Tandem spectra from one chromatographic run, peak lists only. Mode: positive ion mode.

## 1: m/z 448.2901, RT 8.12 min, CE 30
88.1120 <100>
54.9986 <66>
250.1089 <63>
279.6993 <62>

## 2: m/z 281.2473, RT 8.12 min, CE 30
50.1079 <100>
262.3152 <89>
117.8768 <86>
66.4947 <75>

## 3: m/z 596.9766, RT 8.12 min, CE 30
216.1241 <100>
123.1163 <87>
202.1080 <78>
572.3255 <43>
463.2872 <41>

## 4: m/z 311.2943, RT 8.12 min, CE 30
117.1319 <100>
63.2729 <94>
115.9775 <89>
103.3943 <87>
56.6727 <85>
53.4370 <85>

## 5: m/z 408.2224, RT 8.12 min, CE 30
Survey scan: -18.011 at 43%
97.2792 <100>
277.6583 <100>
212.1006 <96>
309.4688 <89>
57.8228 <87>
162.8619 <80>

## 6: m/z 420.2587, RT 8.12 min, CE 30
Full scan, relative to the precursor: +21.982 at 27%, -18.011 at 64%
75.4341 <100>
113.7554 <87>

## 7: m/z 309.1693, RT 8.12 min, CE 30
83.8513 <100>
244.7842 <92>
100.8453 <89>

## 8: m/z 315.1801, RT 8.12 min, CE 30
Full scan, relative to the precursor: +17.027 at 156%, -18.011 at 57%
74.1070 <100>
79.9772 <91>
90.6998 <88>
77.6900 <85>
52.9848 <84>
79.2464 <81>

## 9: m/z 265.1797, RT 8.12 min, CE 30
161.9510 <100>
104.1331 <95>
101.9863 <90>
58.9952 <89>

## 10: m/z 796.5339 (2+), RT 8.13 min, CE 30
184.0731 <100>
643.4670 <12>
524.3126 <10>
185.0773 <9>
313.2746 <8>
605.4550 <8>
623.5120 <7>
525.3211 <7>
644.4716 <7>
623.6328 <5>
741.7675 <5>

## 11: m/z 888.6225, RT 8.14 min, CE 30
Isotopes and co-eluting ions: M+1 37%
184.0730 <100>
313.4825 <15>
107.8228 <14>
101.5335 <13>
96.1497 <13>

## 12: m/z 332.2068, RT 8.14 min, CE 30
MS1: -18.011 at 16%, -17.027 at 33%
169.0846 <100>
242.4674 <84>
72.2481 <81>
50.2452 <75>
74.6606 <75>
59.3344 <67>
50.9170 <66>

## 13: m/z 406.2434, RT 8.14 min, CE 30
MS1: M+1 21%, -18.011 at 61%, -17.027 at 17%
88.1111 <100>
57.3911 <86>
78.9010 <77>

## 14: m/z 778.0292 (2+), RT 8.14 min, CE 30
184.0732 <100>
594.4596 <15>
718.4515 <6>
605.4564 <6>
788.5231 <6>
524.3170 <4>
572.4764 <4>
789.5275 <4>
606.4608 <3>
593.4555 <3>

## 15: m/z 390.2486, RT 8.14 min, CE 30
149.0232 <100>
167.0351 <20>
116.5315 <19>
221.6129 <16>
123.2527 <16>
81.2536 <16>
77.2043 <16>
83.1506 <15>
68.6993 <15>
248.7759 <14>

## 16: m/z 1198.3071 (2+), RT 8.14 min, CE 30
184.0732 <100>
184.0921 <23>
643.4648 <22>
1886.4064 <18>
635.3687 <17>
204.1822 <16>

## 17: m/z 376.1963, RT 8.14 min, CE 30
97.0647 <100>
113.0592 <77>
64.0076 <76>
58.0287 <64>

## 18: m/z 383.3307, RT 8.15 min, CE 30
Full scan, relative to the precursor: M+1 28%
383.3311 <100>
211.8269 <31>
358.9505 <30>
196.9983 <27>
54.0830 <27>
231.2323 <27>

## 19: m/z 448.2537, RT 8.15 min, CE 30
88.1120 <100>
391.1903 <57>
116.8904 <46>
153.9791 <44>
50.9516 <44>
310.9911 <41>

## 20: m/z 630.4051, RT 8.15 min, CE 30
89.1805 <100>
178.1004 <89>
127.8950 <81>
533.1003 <79>

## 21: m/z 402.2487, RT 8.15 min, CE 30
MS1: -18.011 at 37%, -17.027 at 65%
341.1745 <100>
115.6953 <94>

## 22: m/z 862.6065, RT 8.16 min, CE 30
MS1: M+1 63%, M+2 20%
184.0731 <100>
804.5584 <5>

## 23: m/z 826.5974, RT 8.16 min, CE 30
643.4695 <100>
146.9816 <54>
184.0730 <35>
767.4611 <23>
644.4714 <14>
621.4872 <8>
337.2724 <4>
185.0771 <3>

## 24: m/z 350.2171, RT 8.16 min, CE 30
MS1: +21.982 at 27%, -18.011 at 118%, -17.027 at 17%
140.9454 <100>
201.1974 <87>
97.8629 <86>
89.1241 <79>
191.0334 <79>

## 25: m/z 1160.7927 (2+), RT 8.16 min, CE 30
184.0736 <100>
524.3166 <33>
441.8201 <32>
196.5730 <31>
310.5365 <29>

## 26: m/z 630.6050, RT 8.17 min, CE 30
170.2083 <100>
122.0671 <98>
120.0775 <94>
531.0516 <90>

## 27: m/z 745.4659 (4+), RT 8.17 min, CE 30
745.4683 <100>
216.1235 <82>
692.4410 <46>
391.7431 <40>
533.3396 <33>
917.0618 <26>
642.1626 <24>
916.5657 <22>
526.4266 <21>
293.9492 <21>
543.7141 <20>
1058.6328 <20>
269.2906 <18>

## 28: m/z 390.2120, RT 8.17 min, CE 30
149.0230 <100>
57.0702 <16>
88.1124 <14>
64.9608 <13>
167.0344 <12>
229.7535 <11>
83.9602 <11>

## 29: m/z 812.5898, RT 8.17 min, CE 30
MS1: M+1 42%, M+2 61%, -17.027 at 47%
184.0732 <100>
660.0158 <3>

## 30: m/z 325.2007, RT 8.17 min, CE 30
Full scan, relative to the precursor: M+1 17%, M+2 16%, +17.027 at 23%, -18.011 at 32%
296.5649 <100>
123.0806 <96>
239.2213 <89>
53.7650 <85>
64.4791 <81>

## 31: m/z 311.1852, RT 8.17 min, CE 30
52.6839 <100>
57.5692 <88>
249.4045 <83>
139.9606 <78>
59.6352 <77>
75.2738 <74>

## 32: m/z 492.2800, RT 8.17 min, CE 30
486.1595 <100>
330.1069 <94>
79.2721 <88>
175.7383 <83>

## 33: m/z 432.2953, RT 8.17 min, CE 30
88.1120 <100>
422.9658 <39>
64.8879 <38>
322.9093 <36>

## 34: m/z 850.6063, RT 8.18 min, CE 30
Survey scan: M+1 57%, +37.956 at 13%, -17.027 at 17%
184.0733 <100>
146.9810 <5>
667.4685 <5>
563.2446 <5>
161.0041 <4>
185.1694 <4>

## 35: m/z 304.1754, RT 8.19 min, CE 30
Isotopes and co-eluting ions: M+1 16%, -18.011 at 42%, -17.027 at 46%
56.8807 <100>
82.7364 <99>
136.2106 <97>
160.6060 <90>
105.1493 <90>
52.6873 <86>
61.5863 <82>

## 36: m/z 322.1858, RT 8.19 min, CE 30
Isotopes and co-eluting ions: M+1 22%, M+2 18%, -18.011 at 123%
80.3200 <100>
51.5803 <93>
111.0801 <92>
214.3588 <87>
116.8039 <83>

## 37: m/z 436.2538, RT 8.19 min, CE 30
149.0230 <100>
167.0338 <27>
59.0783 <22>
60.0254 <20>
74.0963 <18>
78.9011 <17>

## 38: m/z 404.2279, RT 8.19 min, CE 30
88.1119 <100>
350.9064 <48>
152.8495 <45>
83.4402 <44>
136.5277 <40>

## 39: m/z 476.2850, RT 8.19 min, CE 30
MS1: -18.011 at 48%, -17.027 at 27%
88.1116 <100>
442.3224 <97>
131.5574 <93>
76.9540 <91>
65.5525 <90>

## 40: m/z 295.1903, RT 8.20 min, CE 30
219.1297 <100>
234.1037 <95>
96.0307 <94>

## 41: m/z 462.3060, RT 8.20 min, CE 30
102.1278 <100>
50.1117 <72>
66.8849 <70>
343.9690 <69>
51.7846 <67>
136.5130 <64>
165.6678 <64>

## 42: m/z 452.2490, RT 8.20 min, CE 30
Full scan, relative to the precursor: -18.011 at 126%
53.4384 <100>
95.8548 <96>
102.2591 <92>

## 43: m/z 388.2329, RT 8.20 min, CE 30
88.1120 <100>
241.3588 <29>
51.7684 <23>
95.5423 <21>
82.1720 <21>

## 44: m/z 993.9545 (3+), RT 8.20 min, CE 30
993.9613 <100>
216.1232 <55>
298.2008 <24>
828.1953 <20>
285.1815 <20>
284.1855 <16>
485.2828 <15>
768.4686 <15>
1342.3438 <14>
533.3358 <12>
922.5764 <12>
1341.3143 <12>
1861.1780 <11>
1195.3978 <11>
734.1327 <10>
858.0353 <10>
568.3583 <10>
499.3076 <9>

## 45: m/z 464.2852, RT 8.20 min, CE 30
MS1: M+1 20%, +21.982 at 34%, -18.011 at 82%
95.3626 <100>
87.6487 <98>
328.1186 <95>
208.2882 <89>

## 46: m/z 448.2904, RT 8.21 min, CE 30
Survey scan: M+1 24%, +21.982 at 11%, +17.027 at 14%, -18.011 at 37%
88.1119 <100>
302.8714 <28>
321.9244 <28>
159.1814 <26>

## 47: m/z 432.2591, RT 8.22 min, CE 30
88.1120 <100>
52.3619 <41>
329.2422 <40>
196.3885 <32>
53.6176 <31>
211.1685 <31>
65.6535 <30>
118.3080 <30>

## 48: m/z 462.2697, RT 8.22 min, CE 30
88.1120 <100>
102.1283 <81>
405.2889 <76>
95.9910 <74>
329.1619 <70>
255.1313 <70>

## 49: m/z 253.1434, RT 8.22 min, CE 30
195.1016 <100>
105.3929 <85>

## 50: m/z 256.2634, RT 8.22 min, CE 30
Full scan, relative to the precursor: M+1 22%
256.2635 <100>
57.8962 <14>
81.3925 <11>
63.1716 <11>

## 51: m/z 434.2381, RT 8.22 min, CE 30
88.1116 <100>
222.9472 <81>
236.5257 <71>

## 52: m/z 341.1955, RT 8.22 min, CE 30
205.1783 <100>
103.8009 <88>
171.7645 <82>
153.5921 <81>

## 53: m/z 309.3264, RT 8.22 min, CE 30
309.3271 <100>
136.2040 <12>
105.0014 <12>
184.7403 <12>
159.4800 <10>

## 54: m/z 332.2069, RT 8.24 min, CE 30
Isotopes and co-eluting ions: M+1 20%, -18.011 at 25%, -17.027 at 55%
169.0865 <100>
88.1122 <90>
141.1686 <85>
55.9232 <77>

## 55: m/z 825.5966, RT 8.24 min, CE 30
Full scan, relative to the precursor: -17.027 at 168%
643.4694 <100>
184.0731 <78>
146.9817 <41>
767.4575 <23>
340.3214 <8>
185.0768 <8>
621.4872 <7>
341.3264 <6>
123.1161 <5>
413.2670 <4>
645.3268 <3>
292.0750 <3>
557.7999 <3>
125.0006 <3>

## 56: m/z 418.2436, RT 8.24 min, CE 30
88.1125 <100>
299.0761 <97>
121.1124 <86>
388.4161 <81>
58.9665 <77>
401.8789 <77>
99.0449 <77>
217.0229 <75>

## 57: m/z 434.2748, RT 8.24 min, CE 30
88.1120 <100>
194.9813 <85>
165.0984 <71>
338.6631 <65>

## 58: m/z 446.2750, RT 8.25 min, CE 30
88.1118 <100>
112.7899 <43>
237.4537 <39>
243.7519 <39>

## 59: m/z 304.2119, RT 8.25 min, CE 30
136.5287 <100>
51.8505 <99>
70.5329 <96>
65.9714 <94>
104.1993 <91>

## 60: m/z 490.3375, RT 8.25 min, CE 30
88.1120 <100>
99.0440 <74>
73.5259 <60>
112.5631 <55>

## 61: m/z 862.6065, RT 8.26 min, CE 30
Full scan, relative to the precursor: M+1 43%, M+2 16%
184.0732 <100>
804.5609 <6>
205.9848 <5>
380.6492 <5>
223.7375 <5>
372.6399 <5>
177.5597 <4>
137.2246 <4>

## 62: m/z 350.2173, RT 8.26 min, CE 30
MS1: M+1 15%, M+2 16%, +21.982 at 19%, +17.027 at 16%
311.7775 <100>
120.5165 <99>
59.9811 <98>
176.9162 <93>
74.2327 <93>
181.6304 <91>
50.8849 <90>
187.6530 <90>

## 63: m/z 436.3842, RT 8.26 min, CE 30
149.0232 <100>
436.3851 <39>
71.0850 <20>
167.0339 <18>
245.0699 <16>
97.0641 <14>

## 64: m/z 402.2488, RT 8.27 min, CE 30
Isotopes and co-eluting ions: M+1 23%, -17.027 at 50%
88.1123 <100>
73.9939 <52>
177.8335 <51>
193.2066 <45>

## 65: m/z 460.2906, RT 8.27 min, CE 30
159.0651 <100>
119.0857 <61>
383.3147 <60>
124.9859 <42>
403.7321 <42>
326.1170 <39>
60.0391 <37>
183.8421 <34>

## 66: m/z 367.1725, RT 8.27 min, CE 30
248.5324 <100>
89.8321 <99>
50.4597 <88>
117.8718 <83>
97.7339 <81>
115.3478 <79>

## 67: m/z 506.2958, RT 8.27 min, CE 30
88.1121 <100>
432.2098 <52>
104.9077 <47>
283.3276 <45>
209.2517 <44>

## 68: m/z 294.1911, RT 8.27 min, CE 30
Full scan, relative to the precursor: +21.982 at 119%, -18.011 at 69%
105.7144 <100>
164.5038 <97>
194.8865 <97>
121.4861 <94>
53.4485 <94>
90.5477 <90>
58.6972 <86>

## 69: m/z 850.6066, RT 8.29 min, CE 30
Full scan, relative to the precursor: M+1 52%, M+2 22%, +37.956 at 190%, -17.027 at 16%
184.0731 <100>
102.7991 <5>
146.9813 <5>
219.3678 <4>

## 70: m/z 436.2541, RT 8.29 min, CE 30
149.0231 <100>
167.0341 <23>
428.2034 <15>
325.0005 <14>
256.9908 <13>
105.0382 <13>
239.9726 <13>
160.9065 <11>

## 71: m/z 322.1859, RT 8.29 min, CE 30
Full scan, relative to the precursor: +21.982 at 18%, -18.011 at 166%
77.6675 <100>
111.0806 <88>
62.7548 <79>
151.5628 <74>
155.1649 <73>

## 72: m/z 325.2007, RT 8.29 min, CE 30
181.2868 <100>
115.4262 <97>
84.4089 <93>
60.4150 <88>
99.2843 <87>
53.3940 <85>

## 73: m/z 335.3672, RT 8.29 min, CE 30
311.5006 <100>
82.0664 <98>
135.9571 <87>
89.6702 <86>
103.7858 <85>
78.3444 <83>
304.2240 <83>
92.4506 <79>

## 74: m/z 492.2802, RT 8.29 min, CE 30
102.1275 <100>
88.1117 <75>
467.2159 <59>
141.0899 <57>

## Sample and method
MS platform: Thermo Orbitrap ID-X Tribrid
Sample: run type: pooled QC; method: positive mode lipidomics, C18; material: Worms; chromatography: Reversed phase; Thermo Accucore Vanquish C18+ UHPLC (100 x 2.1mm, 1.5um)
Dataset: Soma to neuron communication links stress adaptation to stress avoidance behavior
